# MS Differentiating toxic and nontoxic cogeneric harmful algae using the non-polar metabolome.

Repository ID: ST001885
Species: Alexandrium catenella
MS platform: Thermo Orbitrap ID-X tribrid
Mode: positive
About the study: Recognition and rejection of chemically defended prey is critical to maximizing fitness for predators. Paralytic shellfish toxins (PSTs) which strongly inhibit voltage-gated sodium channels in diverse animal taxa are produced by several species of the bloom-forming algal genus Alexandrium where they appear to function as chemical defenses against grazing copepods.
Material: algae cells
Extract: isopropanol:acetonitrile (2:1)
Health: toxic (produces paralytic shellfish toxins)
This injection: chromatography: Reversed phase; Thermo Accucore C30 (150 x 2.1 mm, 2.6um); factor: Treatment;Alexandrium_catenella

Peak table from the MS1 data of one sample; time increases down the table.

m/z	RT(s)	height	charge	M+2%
1805.364	424	4.7e5	1	-
1028.770	424	4.4e5	1	-
995.847	424	4.3e5	-	-
784.645	425	3.2e6	1	-
492.405	425	1.6e6	-	-
920.771	425	1.4e6	1	-
1250.881	425	8.7e5	1	46
810.697	425	7.5e5	1	-
1379.106	425	7.2e5	1	-
860.734	425	7.2e5	1	-
772.645	425	5.0e5	1	-
930.812	425	4.1e5	1	-
1399.063	425	7.2e5	1	-
804.672	425	7.1e5	-	-
888.764	425	6.4e5	-	-
915.724	425	5.4e5	-	-
942.703	425	4.7e5	-	-
1155.327	426	2.1e6	1	84
958.807	426	1.4e6	1	-
888.729	426	1.3e6	1	21
810.661	426	9.4e5	1	-
841.632	426	9.2e5	1	-
972.823	426	7.7e5	1	-
536.577	426	7.5e5	1	-
998.787	426	6.9e5	1	-
932.792	426	6.1e5	1	-
1170.343	426	6.1e5	1	56
1158.347	426	5.4e5	1	-
1081.826	426	4.8e5	-	-
1156.347	426	4.8e5	1	-
943.736	426	4.1e5	-	-
990.797	426	1.2e6	1	-
984.766	426	1.2e6	-	-
760.645	426	8.5e5	1	-
862.713	426	6.3e5	1	-
965.800	426	6.0e5	-	-
1169.343	426	5.1e5	-	-
1395.101	426	4.9e5	1	-
824.713	426	4.7e5	-	-
734.630	426	4.2e5	-	-
478.389	427	3.6e6	1	-
1082.817	427	2.9e6	1	33
943.679	427	2.4e6	1	-
642.603	427	2.1e6	1	-
1017.694	427	2.0e6	1	-
904.760	427	1.8e6	1	-
1040.770	427	1.6e6	1	-
967.758	427	1.1e6	-	-
878.745	427	1.0e6	-	-
917.663	427	6.5e5	1	-
493.408	427	6.0e5	-	-
1232.885	427	5.4e5	-	-
1008.802	427	3.5e6	1	27
1022.817	427	2.6e6	1	20
885.716	427	2.4e6	-	-
1096.833	427	1.9e6	1	37
859.700	427	1.8e6	-	-
994.698	427	1.5e6	-	-
1016.770	427	1.5e6	1	-
950.838	427	1.3e6	1	-
924.823	427	1.2e6	-	-
908.791	427	1.1e6	1	-
1393.121	427	9.4e5	-	-
762.661	427	9.4e5	1	-
832.739	427	8.6e5	1	-
1374.936	427	7.7e5	1	-
996.802	427	7.3e5	-	-
964.854	427	6.6e5	1	-
924.708	427	6.3e5	-	-
1080.823	427	5.3e5	-	-
1000.739	427	4.9e5	-	-
950.723	427	4.7e5	-	-
951.727	427	4.7e5	-	-
1395.128	427	4.5e5	-	-
647.559	427	4.3e5	-	-
909.716	427	4.1e5	-	-
1058.817	428	3.2e6	1	39
906.755	428	2.5e6	1	-
1072.832	428	1.9e6	1	31
1018.865	428	1.3e6	1	-
982.786	428	1.0e6	1	-
1032.880	428	8.8e5	1	-
1342.083	428	5.4e5	-	-
914.173	428	4.5e5	2	-
1857.396	429	1.2e6	1	107
1022.802	429	8.1e5	-	-
1808.385	429	8.1e5	-	-
866.635	429	4.1e6	-	-
1182.948	429	1.2e6	1	-
1782.369	429	1.1e6	-	-
928.739	429	9.8e5	-	-
947.778	429	6.9e5	-	-
883.770	429	4.3e5	-	-
948.786	430	4.5e6	1	19
927.719	430	2.4e6	1	-
173.448	430	1.9e6	-	-
1299.032	430	9.7e5	-	-
569.456	430	9.3e5	-	-
907.621	430	7.3e5	-	-
903.726	430	5.0e5	-	-
962.781	430	2.9e6	1	-
173.449	430	2.3e6	-	-
595.472	430	1.8e6	1	-
1008.765	430	7.8e5	-	-
881.606	430	5.3e5	1	-
1020.859	430	4.8e5	-	-
1760.305	431	2.3e6	1	78
1734.289	431	2.3e6	1	90
945.610	431	1.7e6	1	-
942.776	431	1.4e6	1	-
982.750	431	1.4e6	1	-
973.749	431	7.9e5	-	-
894.656	431	7.8e5	-	-
879.232	431	7.7e5	-	-
1708.273	431	7.6e5	1	75
1824.437	431	6.2e5	-	-
1850.576	431	6.2e5	-	-
1056.820	431	5.9e5	-	-
894.248	431	4.8e5	-	-
895.263	431	4.4e5	-	-
587.410	431	4.0e5	-	-
942.755	431	4.7e6	1	-
928.760	431	4.2e6	1	-
798.661	431	2.1e6	1	-
968.791	431	1.7e6	1	-
848.676	431	1.2e6	1	-
889.768	431	1.2e6	-	-
867.638	431	9.7e5	-	-
1006.843	431	9.7e5	1	-
902.723	431	7.3e5	-	-
908.624	431	6.3e5	-	-
1457.109	431	5.4e5	-	-
880.221	431	4.3e5	-	-
864.765	432	4.3e6	1	19
980.791	432	2.9e6	1	-
838.750	432	2.3e6	1	-
959.731	432	1.5e6	1	-
1024.854	432	9.4e5	1	-
912.728	432	4.5e5	-	-
1034.817	432	2.3e6	1	-
1883.412	432	1.4e6	1	-
929.742	432	1.0e6	-	-
1834.399	432	8.6e5	1	-
1230.346	433	2.4e6	1	69
1229.345	433	1.8e6	-	-
1008.802	433	1.2e6	1	-
1048.833	433	1.2e6	1	-
1022.817	433	1.1e6	1	-
1006.865	433	8.8e5	-	-
1890.378	433	6.2e5	-	-
869.719	433	6.0e5	-	-
1231.367	433	5.6e5	-	-
338.342	433	5.2e5	-	-
1019.710	434	4.0e6	1	33
1043.789	434	2.4e6	-	-
992.849	434	1.3e6	1	-
922.786	434	2.2e6	1	-
392.288	434	1.4e6	-	-
956.782	434	1.2e6	-	-
943.736	434	1.1e6	-	-
856.703	434	1.1e6	1	-
825.680	434	7.2e5	-	-
844.651	434	6.0e5	-	-
982.802	434	5.2e5	-	-
908.770	435	4.3e6	1	24
786.701	435	3.2e6	-	-
912.765	435	2.9e6	1	24
922.771	435	2.8e6	1	-
787.704	435	2.6e6	1	-
800.716	435	2.0e6	1	-
1886.430	435	1.4e6	1	-
906.776	435	8.9e5	1	-
1407.137	435	7.0e5	1	-
894.754	435	6.7e5	-	-
1836.414	435	5.3e5	-	-
1891.385	435	4.3e5	-	-
1070.817	435	4.2e5	-	-
867.647	435	4.5e6	1	-
850.692	435	2.0e6	1	24
965.800	435	1.6e6	1	-
1860.413	435	9.2e5	-	-
882.719	435	8.1e5	1	-
909.637	435	5.7e5	1	-
1683.350	435	5.3e5	-	-
1365.090	435	4.4e5	-	-
1733.365	436	4.5e6	1	78
1759.381	436	4.5e6	1	83
908.734	436	3.0e6	1	-
900.707	436	2.5e6	1	-
876.708	436	2.1e6	1	29
824.677	436	1.5e6	-	-
1738.320	436	1.2e6	1	97
1764.337	436	1.2e6	1	84
1707.349	436	1.2e6	1	-
1009.862	436	9.1e5	-	-
944.740	436	8.7e5	-	-
841.689	436	7.4e5	1	-
1366.094	436	6.2e5	-	-
956.828	436	6.0e5	1	-
924.793	436	5.7e5	-	-
961.650	436	4.9e5	-	-
890.780	436	1.5e6	1	-
1657.334	436	1.2e6	1	60
920.828	436	1.1e6	1	-
1008.859	436	8.1e5	-	-
904.739	436	6.0e5	-	-
860.734	436	5.5e5	1	-
760.622	436	4.8e5	-	-
846.726	436	4.6e5	-	-
1713.310	436	4.6e5	-	-
810.719	436	4.5e5	-	-
946.843	437	2.7e6	1	30
906.812	437	2.5e6	1	33
1376.952	437	2.0e6	1	57
842.745	437	1.9e6	1	-
868.760	437	1.7e6	1	-
867.705	437	1.4e6	1	-
1632.323	437	1.0e6	1	-
775.664	437	8.8e5	-	-
372.319	437	8.0e5	-	-
832.740	437	7.5e5	-	-
1663.293	437	7.2e5	-	-
842.724	437	6.9e5	-	-
493.408	437	5.9e5	-	-
495.441	437	4.2e5	-	-
1549.128	437	4.2e5	1	-
870.755	437	4.5e6	1	25
762.661	437	3.3e6	1	15
913.711	437	3.2e6	-	-
882.755	437	2.1e6	1	22
964.796	437	1.8e6	-	-
896.770	437	1.4e6	1	25
886.750	437	1.3e6	1	-
1421.153	437	1.1e6	1	-
1861.425	437	8.6e5	1	-
982.786	437	5.2e5	-	-
871.722	437	4.9e5	-	-
1325.026	437	4.1e5	-	-
995.710	438	3.5e6	1	26
791.616	438	2.4e6	1	-
1019.789	438	1.1e6	-	-
1453.987	438	8.6e5	-	-
698.630	438	7.7e5	1	-
774.661	438	7.3e5	-	-
737.608	438	5.5e5	1	-
1911.443	438	4.8e5	1	-
1074.848	439	3.5e6	1	35
1046.729	439	3.5e6	1	-
1045.725	439	3.2e6	-	-
764.677	439	2.7e6	1	-
910.750	439	1.9e6	-	-
1068.801	439	1.7e6	1	29
1020.859	439	1.2e6	1	-
817.632	439	7.9e5	1	-
980.828	439	7.5e5	1	-
754.634	439	5.6e5	1	-
993.795	439	5.4e5	-	-
994.843	439	4.6e5	1	-
1124.864	439	3.4e6	1	41
834.755	439	2.0e6	1	-
1006.843	439	1.7e6	1	31
824.713	439	1.5e6	-	-
825.716	439	1.3e6	-	-
962.781	439	1.2e6	-	-
838.729	439	1.2e6	1	-
848.770	439	9.5e5	1	-
1379.106	439	8.1e5	1	53
1319.380	439	7.0e5	-	-
945.694	439	5.6e5	-	-
992.791	439	5.3e5	-	-
1032.859	439	5.1e5	1	-
458.420	439	4.9e5	-	-
1404.975	439	4.6e5	-	-
1303.364	440	1.9e6	1	88
869.663	440	1.5e6	1	22
479.392	440	1.4e6	-	-
1402.967	440	1.0e6	-	-
1416.030	440	8.3e5	1	-
1937.459	440	6.8e5	1	96
952.739	440	5.9e5	1	-
950.808	440	5.7e5	-	-
1087.852	440	5.2e5	-	-
725.648	440	4.7e5	-	-
492.405	440	2.0e6	-	-
926.723	440	1.4e6	1	28
1888.448	440	7.8e5	1	-
934.786	441	4.6e6	1	31
1816.368	441	1.3e6	-	-
1327.063	441	1.1e6	1	47
893.743	441	4.8e5	-	-
1021.726	441	4.5e5	-	-
908.771	441	3.8e6	1	28
948.801	441	3.2e6	1	-
1785.396	441	3.0e6	1	102
1817.371	441	2.6e6	1	-
970.786	441	2.2e6	1	-
922.786	441	2.0e6	1	-
1761.395	441	1.5e6	1	-
956.770	441	1.2e6	-	-
866.781	441	1.1e6	-	-
1790.352	441	1.1e6	1	67
935.653	441	9.7e5	1	-
800.677	441	9.2e5	1	-
724.645	441	6.9e5	-	-
873.773	441	6.8e5	-	-
1767.355	441	5.6e5	-	-
1564.146	441	5.4e5	-	-
955.749	441	4.5e5	-	-
921.773	441	4.5e5	-	-
850.692	442	1.9e6	-	-
962.807	442	1.4e6	-	-
1735.381	442	1.3e6	1	-
843.647	442	1.1e6	-	-
934.807	442	9.1e5	-	-
1511.157	442	9.1e5	1	-
987.666	442	6.5e5	1	-
1018.828	442	5.2e5	-	-
981.795	442	7.7e5	-	-
844.739	442	4.3e5	-	-
1105.883	442	4.1e5	-	-
871.737	442	4.1e5	-	-
1448.161	442	4.0e5	-	-
913.747	443	1.7e6	-	-
978.870	443	1.1e6	1	-
750.661	443	1.1e6	-	-
887.732	443	9.6e5	-	-
1685.366	443	9.1e5	1	66
279.159	443	7.6e5	-	-
1136.864	443	6.8e5	1	58
1691.324	443	6.4e5	-	-
1151.883	443	5.8e5	-	-
952.854	443	5.6e5	1	-
1071.741	443	5.4e5	-	-
1428.983	443	5.0e5	1	-
1575.143	443	4.3e5	1	-
782.645	443	4.3e5	-	-
436.342	443	4.2e5	-	-
478.389	443	3.5e6	-	-
872.771	443	3.5e6	1	17
793.632	443	2.5e6	1	20
816.708	443	2.0e6	1	-
791.686	443	9.4e5	-	-
1186.901	443	7.5e5	-	-
816.698	443	7.1e5	-	-
936.823	443	6.4e5	1	-
885.775	443	4.8e5	-	-
968.761	444	3.6e6	1	-
978.755	444	3.2e6	1	22
1644.124	444	7.1e5	1	91
971.710	444	6.2e5	1	-
1536.169	444	5.6e5	1	-
1662.370	444	5.2e5	1	-
1113.867	444	4.6e5	-	-
842.714	445	3.6e6	-	-
910.786	445	3.5e6	1	-
924.802	445	1.9e6	1	-
868.739	445	8.1e5	1	-
846.667	445	4.3e5	-	-
1505.015	445	3.4e6	1	50
919.758	445	3.3e6	-	-
946.785	445	1.8e6	1	-
1769.369	445	6.6e5	-	-
1664.477	445	6.1e5	-	-
1793.370	445	6.0e5	-	-
862.750	446	1.4e6	-	-
1820.390	446	8.1e5	-	-
957.795	446	6.2e5	-	-
1217.387	446	1.3e6	1	-
981.765	446	1.1e6	1	-
712.645	446	7.6e5	-	-
1468.062	446	6.3e5	-	-
361.222	446	5.8e5	-	-
931.750	446	4.9e5	-	-
1787.411	447	4.4e6	1	80
996.802	447	3.1e6	1	-
961.668	447	9.8e5	-	-
1890.463	447	8.4e5	1	-
1794.376	447	5.1e5	-	-
826.692	447	2.6e6	-	-
1785.397	447	2.5e6	1	-
1761.396	447	2.2e6	1	-
1307.016	447	2.1e6	1	36
173.448	447	2.0e6	-	-
1393.122	447	1.4e6	1	-
1819.386	447	1.4e6	-	-
894.667	447	1.2e6	-	-
912.766	447	1.0e6	-	-
595.472	447	8.9e5	-	-
982.786	447	8.6e5	1	-
1868.399	447	6.3e5	1	-
1842.384	447	5.4e5	1	-
948.998	447	5.3e5	-	-
932.588	447	5.2e5	-	-
928.739	448	4.6e6	1	17
852.708	448	2.6e6	1	-
988.824	448	2.4e6	-	-
866.781	448	2.0e6	1	-
173.449	448	1.9e6	-	-
1002.839	448	1.4e6	-	-
597.488	448	6.3e5	-	-
